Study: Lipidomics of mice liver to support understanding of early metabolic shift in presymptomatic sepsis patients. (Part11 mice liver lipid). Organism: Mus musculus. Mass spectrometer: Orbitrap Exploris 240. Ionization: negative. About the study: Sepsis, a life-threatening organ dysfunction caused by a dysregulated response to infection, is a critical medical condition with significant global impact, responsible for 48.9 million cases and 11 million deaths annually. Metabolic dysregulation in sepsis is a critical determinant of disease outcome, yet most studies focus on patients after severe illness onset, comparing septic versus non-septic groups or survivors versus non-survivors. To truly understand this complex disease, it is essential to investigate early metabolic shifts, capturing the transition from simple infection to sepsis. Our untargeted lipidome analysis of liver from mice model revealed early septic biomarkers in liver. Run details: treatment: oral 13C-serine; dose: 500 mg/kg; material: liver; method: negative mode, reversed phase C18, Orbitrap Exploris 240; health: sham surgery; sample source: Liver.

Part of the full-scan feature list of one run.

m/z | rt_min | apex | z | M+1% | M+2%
980.440 | 8.18 | 1.9e5 | 1 | 59 | -
974.423 | 8.18 | 1.7e5 | 1 | 44 | 26
933.107 | 8.18 | 1.7e5 | 1 | 68 | -
924.077 | 8.18 | 7.8e4 | 1 | 63 | -
860.438 | 8.18 | 6.4e4 | - | - | -
918.407 | 8.18 | 6.0e4 | 1 | 71 | -
851.485 | 8.20 | 1.8e5 | - | - | -
876.477 | 8.20 | 1.7e5 | 1 | 45 | -
1048.429 | 8.20 | 9.5e4 | 1 | 54 | -
543.224 | 8.20 | 7.8e4 | - | - | -
873.473 | 8.20 | 6.9e4 | - | - | -
1452.002 | 8.20 | 6.4e4 | 1 | 84 | -
965.553 | 8.20 | 5.8e4 | - | - | -
503.140 | 8.20 | 5.8e4 | - | - | -
772.466 | 8.21 | 2.2e5 | 1 | 44 | 35
798.469 | 8.21 | 1.3e5 | - | - | -
1042.412 | 8.21 | 1.3e5 | - | - | -
828.492 | 8.21 | 1.2e5 | 1 | 61 | -
918.471 | 8.21 | 1.1e5 | 1 | 69 | -
308.908 | 8.21 | 1.1e5 | - | - | -
1430.022 | 8.21 | 9.3e4 | 1 | 118 | -
902.426 | 8.21 | 9.0e4 | - | - | -
874.339 | 8.21 | 8.1e4 | - | - | -
747.476 | 8.21 | 8.0e4 | 1 | 47 | -
898.569 | 8.21 | 7.2e4 | - | - | -
246.965 | 8.21 | 7.1e4 | - | - | -
880.539 | 8.21 | 6.1e4 | - | - | -
810.565 | 8.22 | 2.7e5 | 1 | 57 | 14
799.480 | 8.22 | 1.1e5 | - | - | -
1110.399 | 8.22 | 8.6e4 | - | - | -
840.454 | 8.22 | 7.5e4 | - | - | -
928.427 | 8.22 | 7.5e4 | - | - | -
886.535 | 8.22 | 6.8e4 | - | - | -
667.141 | 8.23 | 2.1e5 | - | - | -
668.142 | 8.23 | 1.5e5 | - | - | -
944.464 | 8.23 | 8.8e4 | - | - | -
636.278 | 8.23 | 6.3e4 | - | - | -
872.339 | 8.23 | 6.1e4 | 1 | 67 | -
1026.520 | 8.24 | 1.2e5 | 1 | 60 | -
669.140 | 8.25 | 1.2e5 | - | - | -
